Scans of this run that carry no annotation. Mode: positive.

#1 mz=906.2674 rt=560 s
+++, > 30 %: m/z 906.2566
++, 10–30 %: m/z 355.0689 429.0890
+, ≤ 10 %: m/z 147.0635 184.0741 207.0336 221.0833 267.0035 281.0504 295.1010 341.0130 400.9936 415.0372 503.0967 602.5349 846.5701 870.6286 889.2286

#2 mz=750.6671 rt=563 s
+++, > 30 %: m/z 750.6660
++, 10–30 %: m/z 453.3931 561.4884
+, ≤ 10 %: m/z 88.1137 451.3776 463.3784 465.3922 467.4101 477.3925 491.4078 493.4227 505.4268 519.4415 533.4529 547.4705 575.5043 589.5174 732.7209

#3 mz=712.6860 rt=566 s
+++, > 30 %: m/z 411.3462 439.3763 467.4081 495.4390 523.4705
++, 10–30 %: m/z 551.5023
+, ≤ 10 %: m/z 155.1428 183.1743 239.2367

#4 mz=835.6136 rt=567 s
+++, > 30 %: m/z 835.6033
+, ≤ 10 %: m/z 88.1134 184.0736 440.3787 494.4179 521.4598 522.4628 652.5516 652.5804 652.6118 734.5633 734.6025 748.6256 762.5939 776.5774 776.6027 799.5588 817.6918

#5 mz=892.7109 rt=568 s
+++, > 30 %: m/z 575.5040 601.5170 603.5322 857.7555 892.7167
++, 10–30 %: m/z 577.5151 593.5068 619.5190 743.6113 827.6614 875.7692
+, ≤ 10 %: m/z 576.5043 592.4877 595.5092 618.5058 805.6767 833.5892 875.7108

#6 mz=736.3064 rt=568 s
+++, > 30 %: m/z 439.3774 519.4376 575.5027
++, 10–30 %: m/z 184.0734 431.2840 463.3719 491.4082 519.4683 547.4729 701.5526 701.5974 701.6596 719.5841
+, ≤ 10 %: m/z 178.9955 263.2435 575.5267 617.1799 719.6841

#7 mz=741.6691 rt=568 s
+++, > 30 %: m/z 741.6672
++, 10–30 %: m/z 440.3807 441.3846 442.3872 523.4616 524.4655
+, ≤ 10 %: m/z 439.3779 466.3981 467.3993 468.4016 494.4256 495.4303 496.4328 522.4583 551.4963 552.4963 579.5248 580.5285

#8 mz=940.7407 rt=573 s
+++, > 30 %: m/z 940.7493
++, 10–30 %: m/z 795.6429 923.7610
+, ≤ 10 %: m/z 429.3715 595.4681 599.5052 601.5266 603.5341 619.5242 621.4919 639.4938 643.5283 770.6392 790.6910 796.6467 797.6490 905.7694 922.7084

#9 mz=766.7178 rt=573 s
+++, > 30 %: m/z 465.3929 466.3975 467.4032 468.4130 469.4156 492.4126 493.4159 576.5056 577.5107 605.5408
++, 10–30 %: m/z 491.4086 520.4449 521.4470 548.4740 549.4766 604.5365 749.6520
+, ≤ 10 %: m/z 575.5009

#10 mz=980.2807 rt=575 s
+++, > 30 %: m/z 963.7267 980.2776
++, 10–30 %: m/z 429.0881
+, ≤ 10 %: m/z 147.0647 207.0321 221.0840 267.0022 281.0515 291.2302 295.1030 341.0175 355.0696 369.1203 415.0373 503.1060 655.4932 795.6606 963.2540

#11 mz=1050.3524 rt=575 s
+++, > 30 %: m/z 88.1128 1050.3662
++, 10–30 %: m/z 795.6333 795.6624 822.6743 937.5492
+, ≤ 10 %: m/z 795.6814 997.6777 1046.9587

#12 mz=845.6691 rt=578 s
+++, > 30 %: m/z 845.6613
++, 10–30 %: m/z 758.5684
+, ≤ 10 %: m/z 184.0728 565.4219 645.4781 787.5972 828.6837 828.7836

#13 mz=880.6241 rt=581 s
+++, > 30 %: m/z 822.6644 880.6240
++, 10–30 %: m/z 184.0729 583.4705 585.4882 795.6458 863.7115
+, ≤ 10 %: m/z 521.4550 597.4875 599.5023 845.7094

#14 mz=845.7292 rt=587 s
+++, > 30 %: m/z 845.7304
++, 10–30 %: m/z 523.4606 758.5676
+, ≤ 10 %: m/z 184.0736 258.2157 289.2433 341.2941 521.4569 522.4562 524.4636 544.4384 545.4518 546.4495 599.5022 627.5273 628.5319 827.7116 828.6971

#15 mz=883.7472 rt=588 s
+++, > 30 %: m/z 883.7411
++, 10–30 %: m/z 798.6599
+, ≤ 10 %: m/z 59.0635 184.0724 561.4696 603.5005 605.5059 782.5477 782.5799 796.6116 796.6454 801.6782 823.6602 847.6222 866.7319 880.9234

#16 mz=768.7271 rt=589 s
+++, > 30 %: m/z 467.4058 468.4130 469.4164 494.4293 495.4336 578.5237 579.5262 607.5557
++, 10–30 %: m/z 466.3975 493.4248 522.4604 523.4631 550.4902 551.4955 606.5521
+, ≤ 10 %: m/z 465.3925 577.5169 751.6740

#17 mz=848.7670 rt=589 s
+++, > 30 %: m/z 848.7652
++, 10–30 %: m/z 74.0984
+, ≤ 10 %: m/z 100.1135 184.0743 521.4534 543.4347 544.4385 566.4222 567.4467 648.5024 761.5848 831.8127

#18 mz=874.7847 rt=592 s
+++, > 30 %: m/z 874.7793
++, 10–30 %: m/z 74.0987
+, ≤ 10 %: m/z 100.1143 184.0732 569.4521 570.4584 594.4588 646.4985 787.6022 871.9197

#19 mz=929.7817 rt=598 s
+++, > 30 %: m/z 102.1285
++, 10–30 %: m/z 103.1312 594.2629 599.4991 623.5014 818.5066 832.5252 864.5947 878.6093 894.6325 912.7239
+, ≤ 10 %: m/z 74.0993 468.3588 621.4808 792.5580 836.5344 848.5657 926.8629

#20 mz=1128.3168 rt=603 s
+++, > 30 %: m/z 1128.3148
++, 10–30 %: m/z 355.0697 429.0865
+, ≤ 10 %: m/z 147.0665 207.0324 221.0835 281.0494 295.1039 341.0171 369.1197 415.0328 503.1027 577.1218 651.1415 1095.2490 1111.2513 1111.2783 1111.3052

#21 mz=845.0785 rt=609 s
+++, > 30 %: m/z 545.4597 547.4743 599.4943 601.5128 758.5645 827.7263
++, 10–30 %: m/z 88.1118 184.0754 523.4791 549.4896 599.5245 603.5333 758.5527 809.6859
+, ≤ 10 %: m/z 263.2316 571.4626 575.4847 683.5662

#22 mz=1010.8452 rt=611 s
+++, > 30 %: m/z 130.1587 429.3708 1010.8459
++, 10–30 %: m/z 445.3665 904.7309
+, ≤ 10 %: m/z 88.1145 102.1264 129.1031 165.0921 430.3777 928.7419 957.6876

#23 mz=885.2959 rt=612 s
+++, > 30 %: m/z 575.4989 580.8259 599.4964 885.2916
++, 10–30 %: m/z 563.5049 564.5065 573.4822 577.5166 579.8319 581.8395 612.8790 855.7453 866.8466 867.8336 872.7821
+, ≤ 10 %: m/z 578.5098 601.5105 613.8973

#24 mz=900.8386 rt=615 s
+++, > 30 %: m/z 599.5019 600.5068 601.5115 602.5222 603.5259 604.5387 605.5413 883.7651
++, 10–30 %: m/z 865.7563
+, ≤ 10 %: m/z 261.2213 263.2360 575.5004 576.5061 577.5104 598.4919 626.5220 627.5262 897.9059

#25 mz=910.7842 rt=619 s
+++, > 30 %: m/z 828.7114 910.7772
+, ≤ 10 %: m/z 544.5044 563.5013 565.5181 577.5257 589.5184 606.8443 607.8542 608.8536 609.8685 610.8732 611.8777 623.5029 630.6182 637.5261 892.8473 893.7577

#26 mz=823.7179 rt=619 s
+++, > 30 %: m/z 522.4601 523.4724 524.4751 549.4875 550.4911 578.5223 606.5530
++, 10–30 %: m/z 521.4566 577.5192 605.5496
+, ≤ 10 %: m/z 493.4229 494.4281 551.5037 552.5059 634.5859 806.7266

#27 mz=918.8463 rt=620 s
+++, > 30 %: m/z 88.1143 613.8914 614.8953 918.8451
+, ≤ 10 %: m/z 612.8837 615.8983

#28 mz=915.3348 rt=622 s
+++, > 30 %: m/z 610.8713 611.8782 612.8839 915.3291
++, 10–30 %: m/z 613.8902
+, ≤ 10 %: m/z 609.8660 614.8931

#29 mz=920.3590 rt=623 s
+++, > 30 %: m/z 614.8936 615.8968 920.3539
++, 10–30 %: m/z 613.8909
+, ≤ 10 %: m/z 612.8820 616.9019

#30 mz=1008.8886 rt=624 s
+++, > 30 %: m/z 1008.8928
++, 10–30 %: m/z 102.1293
+, ≤ 10 %: m/z 100.1143 116.1430 125.1095 126.1068 601.5159 602.5236 603.5307 604.5438 907.7064 924.3063 924.3427

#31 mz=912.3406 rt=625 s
+++, > 30 %: m/z 607.8531 608.8599 609.8663 610.8724 611.8784 612.8835
++, 10–30 %: m/z 613.8893
+, ≤ 10 %: m/z 591.5343 606.8474 894.8643

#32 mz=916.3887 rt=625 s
+++, > 30 %: m/z 611.8779 612.8843 613.8906
++, 10–30 %: m/z 610.8729
+, ≤ 10 %: m/z 614.8943

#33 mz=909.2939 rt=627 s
+++, > 30 %: m/z 909.2907
++, 10–30 %: m/z 604.8345 605.8398 606.8437 607.8520 608.8616
+, ≤ 10 %: m/z 431.0857 607.8095 609.5210 609.8596 609.8939 610.8639 611.8788 624.5023 625.4984 626.4977 627.5187 814.3559

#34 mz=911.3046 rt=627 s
+++, > 30 %: m/z 911.3009
++, 10–30 %: m/z 606.8443 607.8500 608.8571 609.8604 610.8677 611.8708
+, ≤ 10 %: m/z 605.8173 605.8468 612.8790 613.9000 810.6184 853.7081

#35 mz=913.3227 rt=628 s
+++, > 30 %: m/z 913.3167
++, 10–30 %: m/z 608.8567 609.8630 610.8717 611.8756
+, ≤ 10 %: m/z 264.2710 591.5302 592.5360 607.8426 612.8795 613.5002 613.8916 614.5305 614.8990 628.5926 894.8549 895.8396 895.8771

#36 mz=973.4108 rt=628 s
+++, > 30 %: m/z 973.4008
++, 10–30 %: m/z 88.1144 102.1298
+, ≤ 10 %: m/z 74.0988 89.1165 90.0911 103.1343 848.5363 938.6780

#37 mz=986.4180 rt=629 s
+++, > 30 %: m/z 986.4203
++, 10–30 %: m/z 88.1147
+, ≤ 10 %: m/z 102.1296 116.1442 904.7400 951.8111 969.8227

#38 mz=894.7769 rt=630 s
+++, > 30 %: m/z 88.1136
+, ≤ 10 %: m/z 549.5206 577.3818 612.5040 829.6630 859.7059

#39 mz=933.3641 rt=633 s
+++, > 30 %: m/z 74.0982 628.9142 649.5181 650.5269 933.3673
++, 10–30 %: m/z 100.1133 612.8849 613.8835 629.9153
+, ≤ 10 %: m/z 596.8549 915.8419

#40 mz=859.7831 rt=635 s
+++, > 30 %: m/z 577.5169 859.7704
++, 10–30 %: m/z 603.5309 758.5694
+, ≤ 10 %: m/z 184.0741 562.5234 563.5477 564.5388 575.4785 579.5095 579.5487 586.5266 600.4999 602.5197 758.6035 786.5807 841.7650 842.7603

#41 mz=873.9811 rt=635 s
+++, > 30 %: m/z 574.4844 575.5056 576.5087 599.5025 600.4995 758.5633 786.6049 856.7380
++, 10–30 %: m/z 184.0765 578.5208 600.6130 602.5011
+, ≤ 10 %: m/z 314.2781 573.4734 574.5714 577.5254 601.5206 856.8359

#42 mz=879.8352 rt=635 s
+++, > 30 %: m/z 578.5201 579.5250 580.5276 604.5357 605.5406 606.5428
++, 10–30 %: m/z 577.5126 581.5402 582.5431
+, ≤ 10 %: m/z 575.5012 576.5039 603.5310 862.7839

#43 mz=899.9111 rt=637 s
+++, > 30 %: m/z 599.5010 600.5023 601.5168 602.5196 882.7603
++, 10–30 %: m/z 577.5198 578.5238 600.6144 784.5742 812.6179
+, ≤ 10 %: m/z 184.0744 252.2701 339.2927 600.5883 603.5258 604.5342 812.5828 864.7724

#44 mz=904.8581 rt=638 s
+++, > 30 %: m/z 602.5211 603.5273 604.5373 605.5406 606.5526 607.5558
++, 10–30 %: m/z 601.5172 887.7951
+, ≤ 10 %: m/z 575.5015 630.5519 631.5554 869.7887

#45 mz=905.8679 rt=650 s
+++, > 30 %: m/z 603.5319 604.5358 605.5499 606.5524 608.5677
++, 10–30 %: m/z 607.5638 632.5655
+, ≤ 10 %: m/z 519.4375 520.4414 547.4754 548.4713 575.5021 576.5056 631.5645 660.6005 687.6284 688.6337 888.8069

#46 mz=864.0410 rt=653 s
+++, > 30 %: m/z 563.5367 564.5420 589.5541 590.5579
++, 10–30 %: m/z 578.5204 846.7977
+, ≤ 10 %: m/z 577.5201 604.5327

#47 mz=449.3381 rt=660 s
+++, > 30 %: m/z 59.0626
++, 10–30 %: m/z 88.1104 102.1326
+, ≤ 10 %: m/z 100.1169 193.1429

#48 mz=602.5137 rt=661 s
+++, > 30 %: m/z 88.1147 602.5193
+, ≤ 10 %: m/z 177.1151 417.2650 525.1915 525.2190 555.2463 585.4284

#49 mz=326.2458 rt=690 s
+++, > 30 %: m/z 88.1129 309.2267 326.2476
++, 10–30 %: m/z 309.1636
+, ≤ 10 %: m/z 84.0824 89.1165 181.0137 223.9720 225.1253 239.1404 239.1553 241.1961 265.9841 265.9983 284.1613 291.1621 291.1956 308.1982

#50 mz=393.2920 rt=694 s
+++, > 30 %: m/z 149.0233 150.0266 151.0277 393.2925
+, ≤ 10 %: m/z 57.0740 71.0865 88.1134 167.0337 168.0366 169.0385 263.1558 280.1616 281.1652 297.9194 315.0139 315.9269 332.9533 333.0199

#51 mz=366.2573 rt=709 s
+++, > 30 %: m/z 88.1132 279.0928 366.2618
+, ≤ 10 %: m/z 201.0462 223.1065 257.2089 282.1795 324.1889 331.2498 349.1962 349.2622

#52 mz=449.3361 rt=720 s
+++, > 30 %: m/z 59.0632 449.3426
+, ≤ 10 %: m/z 88.1130 102.1296 366.2190 386.3482 414.2872

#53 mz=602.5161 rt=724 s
+++, > 30 %: m/z 88.1134
++, 10–30 %: m/z 416.2575 417.2582
+, ≤ 10 %: m/z 133.0878 525.2217 537.2574 555.2889 585.4467

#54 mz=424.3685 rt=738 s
+++, > 30 %: m/z 239.1481 407.3358 424.3624
++, 10–30 %: m/z 89.0607 133.0853
+, ≤ 10 %: m/z 88.1135 151.0956 177.1111 195.1212 337.2217

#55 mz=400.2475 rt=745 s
+++, > 30 %: m/z 88.1134 400.2487
+, ≤ 10 %: m/z 74.0980 271.1539 382.3203 383.2253 383.2786

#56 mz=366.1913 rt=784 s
+++, > 30 %: m/z 88.1129 279.0923
++, 10–30 %: m/z 201.0461
+, ≤ 10 %: m/z 223.1061 282.1798 331.2539 349.2444

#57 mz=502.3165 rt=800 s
+++, > 30 %: m/z 88.1128 502.3169
+, ≤ 10 %: m/z 102.1302 285.2374 355.2810 359.1840 359.2137 369.3456 405.3453 417.0999 419.2767 467.2877 467.4163 484.3192 485.2150 485.3191 485.3432 485.3860

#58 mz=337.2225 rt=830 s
+++, > 30 %: m/z 337.2235
++, 10–30 %: m/z 254.1490
+, ≤ 10 %: m/z 59.0633 84.0818 88.1137 104.9940 133.9836 186.9926 194.0916 201.0434 233.0748 236.1405 254.9862 277.9503 279.0911 295.1652 295.2108 319.1886

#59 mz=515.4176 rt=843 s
+++, > 30 %: m/z 329.2130 515.4130
++, 10–30 %: m/z 143.0166 437.2071 455.2207
+, ≤ 10 %: m/z 55.0220 88.1135 89.0062 89.1169 102.1283 115.0206 116.1441 125.1078 161.0263 330.2059 413.2712 414.2666 432.2020

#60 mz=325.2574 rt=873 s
+++, > 30 %: m/z 88.1133
++, 10–30 %: m/z 208.1696 223.1086 238.1552 242.1855 264.9853 283.1717 308.2627
+, ≤ 10 %: m/z 84.0822 127.0855 180.1749 181.0603 196.1067 222.9757 224.1007 224.1332 224.1719 266.1827

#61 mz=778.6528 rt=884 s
+++, > 30 %: m/z 743.6213 778.6566
++, 10–30 %: m/z 116.1435 221.0474 473.3289 725.6099 761.6311
+, ≤ 10 %: m/z 193.0170 237.0417 461.2929 489.3227 491.3421 617.1822 713.5766 731.5848 760.6399

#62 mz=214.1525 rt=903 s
+++, > 30 %: m/z 113.9513 172.9879 197.1285 214.1547
++, 10–30 %: m/z 85.0412 112.9674 113.0349 127.0366 127.0865 154.9767 155.0821
+, ≤ 10 %: m/z 69.9626 71.9416 88.1132 89.1173 172.0971 172.1445 197.0941

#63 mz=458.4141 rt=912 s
+++, > 30 %: m/z 88.1132 458.4193
++, 10–30 %: m/z 132.1386 441.2695 441.3182
+, ≤ 10 %: m/z 102.1298 116.1424 180.9800 315.1797 375.1999 398.2966 423.3439 424.2405

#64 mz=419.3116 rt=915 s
+++, > 30 %: m/z 149.0231 419.3151
++, 10–30 %: m/z 275.1629
+, ≤ 10 %: m/z 57.0727 71.0876 85.1027 88.1130 89.1162 127.1482 167.0353 293.1738 314.9747 358.9391 377.2274 384.3194 401.3113 402.2248 402.3471

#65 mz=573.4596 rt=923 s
+++, > 30 %: m/z 573.4675
++, 10–30 %: m/z 59.0630
+, ≤ 10 %: m/z 88.1149 177.1162 182.1680 355.2886 371.2263 372.2244 407.8721 415.2581 455.2109 472.2506 511.8582 513.1763 513.8278 538.3095 538.3423 556.4278

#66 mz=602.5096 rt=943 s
+++, > 30 %: m/z 88.1133 602.5099
+, ≤ 10 %: m/z 88.0776 133.0871 415.2516 416.2581 417.2617 537.2588 585.4564

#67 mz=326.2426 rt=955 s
+++, > 30 %: m/z 88.1131 309.2270 326.2467
++, 10–30 %: m/z 265.9914
+, ≤ 10 %: m/z 59.0513 89.1164 175.1304 181.0151 223.9765 225.1219 239.1510 266.9777 291.1894 291.2258 309.1374 309.1548 309.1864 309.2696

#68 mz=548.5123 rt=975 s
+++, > 30 %: m/z 149.0591 419.3507 475.4132
++, 10–30 %: m/z 107.0497 167.0704 531.4769
+, ≤ 10 %: m/z 88.1131 163.1104 205.1237 219.1734

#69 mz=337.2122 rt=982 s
+++, > 30 %: m/z 236.1368 250.2249 254.1502 279.0913 320.1910
++, 10–30 %: m/z 59.0629 84.0827 88.1136 127.0871 133.9809 152.0459 186.9914 194.0927 216.9441 254.1844 254.9823 276.9517 295.2103

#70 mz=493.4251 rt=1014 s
+++, > 30 %: m/z 102.1284
++, 10–30 %: m/z 103.1319
+, ≤ 10 %: m/z 60.0837 88.1128 364.1752 420.2355 476.2997

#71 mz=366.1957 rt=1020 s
+++, > 30 %: m/z 88.1132 279.0932 366.1985
++, 10–30 %: m/z 201.0467
+, ≤ 10 %: m/z 223.1068 282.1814 331.2544

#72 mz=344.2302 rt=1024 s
+++, > 30 %: m/z 327.0775
++, 10–30 %: m/z 98.9849 174.9922 250.9994 327.0078 327.2011 344.2292
+, ≤ 10 %: m/z 88.1132 133.0850 152.0621 153.0704 215.0252 233.0366 251.0463

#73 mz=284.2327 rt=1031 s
+++, > 30 %: m/z 88.1128 267.1838 284.2306
++, 10–30 %: m/z 199.1812 239.1478 249.1840
+, ≤ 10 %: m/z 84.0829 114.9622 161.0976 183.1129 197.1279 201.1608 225.1221 242.1579 266.1845 267.1194 267.1411 267.2324

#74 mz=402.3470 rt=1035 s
+++, > 30 %: m/z 88.1135 402.3448
++, 10–30 %: m/z 385.3044
+, ≤ 10 %: m/z 59.0644 74.0984 89.1161 102.1277 156.9624 283.2620 315.1995 342.0995 367.1938 367.2876 367.3044 385.1764 385.2100 385.2366 385.3409

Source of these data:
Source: Homo sapiens
Method: positive mode
Material: postmortem serum
Clinical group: control (non-SIDS death)
Dataset: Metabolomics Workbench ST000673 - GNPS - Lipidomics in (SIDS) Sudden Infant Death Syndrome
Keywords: Metabolomics Workbench, ST000673, MS analysis
